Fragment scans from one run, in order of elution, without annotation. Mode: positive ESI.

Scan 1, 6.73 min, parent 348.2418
mz,Abundance
109.1005,9
111.0804,7
112.0280,11
114.0256,7
121.1001,17
131.0000,9
209.1089,8
211.1055,7
223.0466,20
230.1368,12
237.2214,15
290.0698,7
293.1794,24
294.1766,8
311.1869,65
311.2612,9
312.1886,9
318.8777,7
329.1983,73
329.2692,23
330.1975,13
348.2379,100

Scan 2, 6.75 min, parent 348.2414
mz,Abundance
109.0997,3
112.0248,5
130.9993,6
149.0136,5
167.0238,4
191.0238,3
193.1135,2
209.0332,3
219.2110,5
223.0495,18
230.1337,4
237.2204,8
293.1788,27
294.1834,4
311.1901,53
311.2605,8
312.1906,12
313.1976,3
329.1991,29
329.2649,3
330.2014,7
348.2430,100

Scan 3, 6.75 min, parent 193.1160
mz,Abundance
111.0842,15
112.0570,2
112.9904,44
121.1525,27
131.0031,27
134.9967,15
135.0489,22
135.1130,34
149.0107,54
149.0351,23
151.1487,22
153.1228,20
167.0245,52
174.9706,20
176.9796,18
184.1046,20
185.1213,18
193.1127,100

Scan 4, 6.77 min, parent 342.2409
mz,Abundance
112.0275,12
112.1212,8
131.0003,16
149.0098,16
167.0219,16
179.0630,9
222.1383,7
223.0498,17
230.1339,7
269.2066,7
293.1807,12
299.1865,11
311.1903,24
317.1932,11
319.2176,7
329.1963,35
330.3793,8
331.2297,9
333.2293,14
340.2523,25
340.3943,28
342.2428,100

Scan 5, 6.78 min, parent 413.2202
mz,Abundance
182.0692,4
185.9693,4
210.0807,4
228.9277,4
241.1031,6
251.0762,4
257.1098,5
283.2599,5
285.1443,5
293.1769,34
311.1888,100
311.2301,5
312.1882,23
313.1916,7
323.2006,5
329.1995,67
330.2054,20
331.2080,4
367.2200,15
373.2621,5
385.2249,14
413.2208,90

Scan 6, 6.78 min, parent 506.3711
mz,Abundance
133.0875,17
145.0875,18
174.0695,20
177.1169,19
221.1358,31
230.1351,34
231.0556,19
281.2466,100
283.2574,27
309.2785,16
311.1923,17
329.1967,16
342.2461,55
342.7416,23
348.2394,55
354.8770,17
392.1976,16
399.3058,18
480.4697,15
504.3150,19
504.8094,19
506.3719,21

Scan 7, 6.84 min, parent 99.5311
mz,Abundance
79.0186,75
88.0214,83
88.0488,33
91.0279,42
93.0920,4
96.0108,44
97.0288,100

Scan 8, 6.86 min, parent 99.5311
mz,Abundance
79.0170,25
88.0236,100
88.0688,28
96.0327,8
97.0291,82

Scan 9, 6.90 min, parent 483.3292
mz,Abundance
124.0832,8
133.0863,10
155.1030,6
177.1137,7
190.0454,7
207.0552,6
218.0983,6
219.1119,10
228.8560,7
280.1808,9
281.2537,6
283.1799,22
359.6806,6
362.2531,7
403.7996,6
431.2261,9
446.4081,9
465.3686,12
478.9440,7
480.8497,7
481.2622,8
483.3265,100

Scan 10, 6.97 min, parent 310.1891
mz,Abundance
95.0842,15
130.9998,14
149.0132,10
167.0235,9
189.1077,14
191.0762,18
198.0800,18
199.1185,14
229.2144,11
266.1958,10
275.2034,24
279.1793,12
279.2300,13
283.2560,14
285.1709,17
289.1104,9
292.7027,12
293.0933,9
299.9037,10
303.1844,80
305.2054,10
310.1880,100

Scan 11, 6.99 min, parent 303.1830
mz,Abundance
214.1805,5
231.2204,10
238.8065,3
243.1128,7
245.1002,8
267.1316,10
267.1605,26
268.1607,10
285.1758,17
286.1747,10
301.1301,12
303.1870,100

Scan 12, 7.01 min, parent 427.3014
mz,Abundance
89.0597,2
115.0164,3
123.1157,2
203.1806,2
223.1061,2
259.1534,2
261.1201,2
293.8628,2
307.1911,1
308.1963,2
314.3783,2
325.2061,14
331.2080,1
332.2766,3
343.2163,6
343.8391,2
347.3262,2
349.8952,2
374.8190,2
383.2498,2
399.2339,1
427.3010,100

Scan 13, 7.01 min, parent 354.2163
mz,Abundance
95.0886,11
101.0638,8
109.1037,5
160.0561,27
165.1281,8
181.0663,5
182.0709,24
187.0343,6
204.0830,7
223.0457,5
233.0656,6
235.0940,6
260.1656,9
263.2292,10
266.1608,6
279.1597,7
283.2672,26
284.2619,5
290.8967,5
323.6997,6
329.2256,5
354.2149,100

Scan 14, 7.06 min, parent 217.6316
mz,Abundance
123.1170,44
130.9999,100
135.1091,35
149.0085,51
156.9799,41
159.1154,27
161.1414,27
167.0170,29
169.0927,48
175.0653,26
175.1495,40
189.1727,43
198.1143,34
200.9303,34
206.1246,42
206.1644,6
206.2432,9
207.1352,43
208.0618,31
215.1331,62

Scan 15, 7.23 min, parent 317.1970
mz,Abundance
141.0430,3
145.0522,4
154.0603,2
167.0607,6
176.0680,3
189.0422,2
189.0831,4
190.0462,2
198.0823,32
219.0533,7
237.0664,3
263.0800,12
264.0807,3
281.0964,4
283.2621,17
284.2667,3
289.0923,3
299.1824,4
300.9193,2
307.1056,26
308.1115,4
317.1982,100

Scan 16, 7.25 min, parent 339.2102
mz,Abundance
95.0833,2
167.0631,3
189.0427,1
189.0777,4
198.0856,3
201.0405,1
207.0575,2
211.0937,5
219.0505,3
220.0970,13
237.0623,1
251.0809,3
263.0802,9
264.0852,2
265.2537,2
277.0909,2
281.0825,2
283.2610,10
284.2639,9
307.1042,6
333.1136,2
339.2112,100

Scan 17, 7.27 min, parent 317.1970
mz,Abundance
137.1324,1
145.0175,2
154.0539,3
155.0621,2
167.0655,3
176.0695,8
181.0353,2
189.0779,4
198.0834,22
219.0512,7
225.0635,2
233.0651,2
263.0820,13
264.0874,2
283.2609,21
284.2646,3
285.2755,2
289.1010,3
299.1979,2
307.1080,10
308.1201,2
317.1997,100

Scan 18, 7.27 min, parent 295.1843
mz,Abundance
145.0168,2
154.0550,6
167.0675,5
175.0265,4
176.0698,49
177.0663,2
189.0426,5
201.0447,2
207.0558,2
208.0616,2
219.0520,10
233.0713,4
237.0662,5
263.0796,17
264.0868,4
265.0814,3
269.2463,3
273.1822,2
282.0935,2
283.2635,13
293.2106,2
295.1855,100

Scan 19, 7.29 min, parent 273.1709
mz,Abundance
128.0450,2
132.0541,3
141.0454,3
145.0511,2
153.0579,3
154.0573,74
155.0651,3
159.0350,3
161.0585,3
180.0282,3
187.0299,2
189.0433,7
193.0391,5
194.0361,3
207.0535,5
219.0506,8
237.0633,7
251.1622,6
251.3020,2
260.1630,2
263.0816,28
273.1720,100

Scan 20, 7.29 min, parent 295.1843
mz,Abundance
132.0428,3
154.0552,3
161.0704,2
167.0625,5
175.0300,2
175.0634,4
176.0705,32
181.0459,2
183.0784,1
193.0380,2
207.0583,2
219.0528,4
220.0609,2
237.0642,5
262.0693,2
263.0830,11
273.1692,1
281.0887,2
281.1254,2
283.2608,10
284.2636,3
295.1846,100

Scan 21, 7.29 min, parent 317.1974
mz,Abundance
95.0843,5
145.0517,8
154.0446,2
167.0629,8
175.0284,3
176.0568,2
189.0438,5
189.0771,7
193.0376,3
198.0823,21
200.0818,4
201.0442,2
219.0569,4
237.0683,3
263.0799,12
281.0925,3
283.2639,23
284.2706,6
295.1914,2
299.1920,3
307.1087,15
317.1974,100

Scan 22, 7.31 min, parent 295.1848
mz,Abundance
100.9889,4
104.9866,3
109.1014,2
123.1104,2
167.0685,6
169.0639,5
174.0900,2
175.0270,8
176.0700,20
177.0777,2
181.0376,2
189.0457,6
219.0527,5
237.0616,9
263.0810,12
264.0796,4
264.1126,3
273.1699,4
281.0888,2
283.2659,10
284.2625,3
295.1853,100

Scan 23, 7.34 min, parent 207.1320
mz,Abundance
79.0537,32
97.1011,26
102.0283,17
109.0999,38
130.9996,18
135.1165,39
149.0128,56
163.0386,25
167.0235,100
168.0233,17
185.0270,28
207.1301,45

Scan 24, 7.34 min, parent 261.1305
mz,Abundance
95.0849,2
97.0979,1
107.0892,3
112.9928,1
121.1072,1
131.0005,7
133.9929,2
139.1106,1
149.0118,3
149.1334,1
167.0214,7
170.0239,1
185.0280,3
207.1335,10
208.0861,1
216.1372,5
225.1254,2
225.1471,2
239.9295,2
247.2327,2
248.2414,2
261.1322,100

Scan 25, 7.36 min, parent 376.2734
mz,Abundance
163.1526,12
210.1338,16
242.1057,16
265.2536,30
266.3058,19
283.2529,6
297.1576,11
311.2866,12
315.1827,9
321.2068,17
322.2172,13
322.9581,5
339.2126,23
339.2870,17
340.2169,13
340.2852,15
340.8829,10
345.2210,9
357.2197,11
357.3209,10
374.2265,17
376.2748,100

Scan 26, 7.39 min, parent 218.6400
mz,Abundance
93.0689,12
93.1196,2
95.0824,7
97.0629,9
105.0667,9
119.0014,6
130.9972,12
137.1083,5
149.0119,15
156.0017,7
167.0275,10
176.0555,6
190.1204,7
207.1334,11
210.1436,6
216.1397,23
217.1048,100

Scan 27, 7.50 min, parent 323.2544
mz,Abundance
83.0078,5
95.0844,8
188.9762,5
191.0744,8
201.1061,5
205.0896,6
219.0523,7
263.2763,12
278.0922,9
280.9028,5
282.7088,5
295.1057,5
296.2121,9
321.1193,6
323.2558,100

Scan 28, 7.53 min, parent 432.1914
mz,Abundance
149.0214,14
165.0481,20
175.0340,29
237.0746,19
263.0701,16
274.0665,15
292.1328,40
300.0400,17
301.8773,21
311.2870,14
312.2914,28
319.0725,16
330.0677,15
373.1864,18
395.3221,18
409.2256,14
414.8518,17
415.2632,15
416.8781,21
418.3632,16
429.2483,23
432.1959,100

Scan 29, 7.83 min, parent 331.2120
mz,Abundance
154.0607,7
167.0621,22
174.0171,7
175.0358,7
189.0396,10
189.0746,7
198.0809,26
200.0425,12
207.0536,7
238.0725,7
251.0808,20
263.0833,29
264.1016,10
285.0565,8
287.0850,9
300.7548,8
307.1009,16
310.2033,9
311.2941,41
312.3071,12
329.2122,14
331.2142,100

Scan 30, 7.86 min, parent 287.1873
mz,Abundance
141.0489,10
148.0293,12
154.0580,100
163.0624,13
173.0108,9
175.0271,37
207.0531,13
214.1336,12
217.0439,11
218.0425,5
219.0602,20
235.0500,9
237.0617,6
245.1029,3
261.0633,3
263.0789,57
264.0818,8
265.1490,13
285.2568,6
287.1875,43

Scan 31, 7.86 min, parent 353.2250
mz,Abundance
154.0608,6
167.0627,16
175.0621,6
189.0742,4
207.0474,4
211.0987,7
211.1955,5
220.0929,4
221.0981,5
233.0763,6
237.0742,6
245.0616,4
263.0764,4
307.0750,7
307.1053,6
311.3009,18
312.2980,4
323.2213,4
349.3124,8
351.1296,4
351.1873,6
353.2239,100

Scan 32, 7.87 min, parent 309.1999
mz,Abundance
111.1135,6
137.1337,7
145.0505,6
151.1217,5
154.0624,11
175.1484,7
176.0694,58
181.1597,4
183.0780,8
189.0473,4
192.1850,5
225.0565,5
237.0636,5
263.0794,8
268.1295,5
273.2552,11
287.1945,5
291.2650,5
292.2652,4
307.1042,17
307.1701,7
309.2011,100

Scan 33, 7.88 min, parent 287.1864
mz,Abundance
113.1096,8
117.0954,10
132.0525,10
141.0547,14
153.0479,8
154.0567,100
163.0260,7
175.0271,16
193.0416,7
207.0437,9
219.0590,18
225.0635,8
229.1263,9
237.0730,9
263.0800,26
267.1681,10
269.1572,7
285.2355,4
285.3550,9
287.1867,43

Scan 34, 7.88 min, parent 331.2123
mz,Abundance
107.0562,8
135.0835,9
154.0611,12
167.0628,25
176.0692,9
181.0340,7
189.0887,12
198.0824,19
205.0397,7
219.0573,15
251.2728,8
257.2495,7
258.2262,9
263.0836,14
264.0815,7
282.0965,7
307.1127,11
311.2955,37
312.2944,8
313.2898,17
313.3152,11
331.2111,100

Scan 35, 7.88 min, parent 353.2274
mz,Abundance
219.0609,12
233.0841,23
263.0818,42
267.0746,18
278.1767,32
307.1062,4
307.1683,3
311.3025,23
329.3130,24
331.2974,13
332.3820,34
333.2877,9
334.8620,10
335.2836,20
349.3111,13
351.1395,48
353.2302,100

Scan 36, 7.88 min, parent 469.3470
mz,Abundance
244.8386,10
247.0490,10
276.8874,7
282.0239,15
340.9822,12
369.1145,7
403.3629,15
407.3229,7
427.2395,8
446.8537,8
466.3107,7
466.5273,3
467.3177,11
469.3499,100

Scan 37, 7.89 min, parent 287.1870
mz,Abundance
111.1176,7
154.0584,53
156.1812,4
166.1670,9
222.9174,11
237.0629,5
240.9267,5
243.1163,3
270.3386,3
281.1006,8
285.1939,7
285.2731,3
287.1852,100

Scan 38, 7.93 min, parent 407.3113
mz,Abundance
135.1200,14
171.0154,13
172.9888,8
232.9360,13
299.2708,3
332.8574,10
344.1769,7
354.8209,10
359.1407,12
360.8508,13
364.1729,8
404.0388,5
407.3116,100

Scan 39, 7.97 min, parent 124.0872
mz,Abundance
81.0756,14
124.0867,100

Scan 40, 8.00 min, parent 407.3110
mz,Abundance
128.0344,8
223.9267,8
258.8997,9
330.7527,10
340.8417,5
341.2444,11
362.8402,11
374.3597,7
383.2040,8
385.2690,5
407.3110,100

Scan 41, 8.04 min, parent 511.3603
mz,Abundance
93.0694,2
256.1587,1
278.1841,3
284.2496,2
328.1986,1
337.2395,2
358.9567,1
399.8062,1
447.7977,1
462.8160,1
468.8248,1
489.2939,2
507.9878,4
508.4169,2
509.3615,2
509.6553,1
511.3605,100

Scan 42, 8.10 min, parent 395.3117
mz,Abundance
158.9624,2
239.2033,1
303.1879,2
321.2744,2
333.3238,2
393.2091,5
395.3099,100

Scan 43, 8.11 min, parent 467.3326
mz,Abundance
184.1178,2
194.9139,6
249.0317,3
249.1316,4
302.7935,4
312.2969,4
420.8015,3
430.3749,2
431.8271,3
438.2213,3
440.8063,2
446.7549,4
465.3354,1
467.3330,100

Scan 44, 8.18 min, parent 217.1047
mz,Abundance
80.9466,7
82.9482,11
175.0996,5
200.9207,7
217.1034,100

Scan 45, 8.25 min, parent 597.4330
mz,Abundance
89.0573,4
101.0601,6
133.0821,4
287.1405,4
299.2585,3
309.2105,6
309.2711,4
313.2718,5
315.0128,4
340.2932,3
353.3385,3
371.2231,3
388.2330,4
405.2441,4
416.2280,6
425.2572,3
426.2956,3
429.7876,4
438.2567,5
578.4676,3
595.4067,6
597.4326,100

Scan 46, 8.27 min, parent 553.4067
mz,Abundance
89.0574,14
95.0108,15
109.1013,18
125.1002,14
151.1488,12
236.1263,10
253.1410,14
267.2758,14
283.2649,10
327.2026,13
355.0644,14
399.8363,12
415.8616,9
425.3048,11
436.8860,11
444.7646,10
490.7339,9
536.9983,12
537.2927,13
547.7547,8
551.4839,17
553.4013,100

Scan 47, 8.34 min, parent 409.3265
mz,Abundance
160.9762,9
214.2474,15
229.1981,9
255.2790,12
363.8623,6
391.2969,12
409.3298,100

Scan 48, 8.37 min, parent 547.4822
mz,Abundance
93.0689,36
97.0998,34
119.0838,39
160.9104,32
161.1371,50
174.1529,32
197.1388,21
215.1808,41
225.1766,26
271.2391,36
297.2560,29
379.3417,30
391.3322,27
394.3573,33
433.3639,37
447.3931,40
482.7650,22
512.9081,32
529.4831,66
544.3657,34
544.5325,26
547.4858,100

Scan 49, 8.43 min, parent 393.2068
mz,Abundance
220.9870,11
226.9451,7
271.1112,9
331.3247,3
354.8617,6
377.3293,13
391.1693,8
393.2073,100

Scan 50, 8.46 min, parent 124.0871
mz,Abundance
107.0611,2
124.0881,100

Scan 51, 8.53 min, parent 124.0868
mz,Abundance
107.0591,3
124.0869,100

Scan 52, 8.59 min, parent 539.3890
mz,Abundance
133.0849,12
184.8896,18
205.1445,12
275.1315,3
282.1997,34
282.2841,23
284.2618,7
301.3126,25
342.8257,17
367.1735,10
401.8097,14
402.2991,9
471.3967,25
493.3042,6
514.8608,20
520.4733,25
522.5009,11
536.3058,9
537.4114,28
537.8266,14
539.3912,100

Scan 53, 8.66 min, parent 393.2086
mz,Abundance
195.1285,20
203.0573,6
353.0281,8
391.2313,9
393.2097,100

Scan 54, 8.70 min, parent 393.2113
mz,Abundance
107.0825,7
224.0705,12
226.9575,6
244.8452,6
259.0741,7
352.1689,7
357.0588,6
370.9648,3
371.7247,2
383.4269,4
391.2083,5
391.2862,11
393.2119,100

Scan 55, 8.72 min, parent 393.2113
mz,Abundance
188.9998,11
211.2048,8
226.0437,7
226.9537,7
245.0296,10
333.0015,8
372.8871,3
391.2277,7
391.2607,5
393.2095,100

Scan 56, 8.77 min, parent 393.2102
mz,Abundance
201.8436,2
230.0932,9
278.8966,10
389.4295,2
393.2147,100

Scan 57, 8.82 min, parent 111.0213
mz,Abundance
109.0163,100

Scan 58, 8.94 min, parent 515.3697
mz,Abundance
221.1345,7
322.8695,5
331.1729,6
420.2256,12
422.8332,5
513.3859,8
513.6277,6
515.3723,100

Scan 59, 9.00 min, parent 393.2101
mz,Abundance
95.0874,16
133.0855,10
184.8874,7
192.9005,6
226.9453,9
281.8862,11
309.0707,10
323.1161,7
391.2316,14
393.2087,100

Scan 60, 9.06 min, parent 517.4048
mz,Abundance
208.9183,9
282.1222,7
312.9286,10
384.8274,8
389.4183,2
400.8542,9
434.9218,2
458.3184,8
471.1868,7
496.4125,6
507.9208,8
515.4262,10
517.3992,100

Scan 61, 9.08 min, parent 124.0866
mz,Abundance
105.9523,2
124.0872,100

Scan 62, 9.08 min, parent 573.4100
mz,Abundance
117.0879,3
173.0785,4
201.0737,5
230.0484,4
269.2530,6
278.8474,4
309.2844,4
322.8615,8
345.2060,4
393.9688,5
429.2428,4
466.7916,4
481.1823,4
516.4215,4
527.7515,4
535.3885,4
543.3935,8
569.3448,5
571.0361,5
571.4091,16
571.5031,5
573.4142,100

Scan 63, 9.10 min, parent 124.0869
mz,Abundance
123.0922,10
123.9661,3
124.0384,3
124.0867,100
124.1098,2

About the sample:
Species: Homo sapiens
MS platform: maXis
Study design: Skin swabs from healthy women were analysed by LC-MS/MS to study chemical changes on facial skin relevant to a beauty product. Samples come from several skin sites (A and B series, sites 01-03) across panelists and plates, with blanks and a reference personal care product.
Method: C18 reverse phase, ESI positive, maXis
Extract: ethanol-water 1:1
Material: facial skin swab
Clinical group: healthy
Title: Shiseido skin samples
Keywords: skin, beauty products
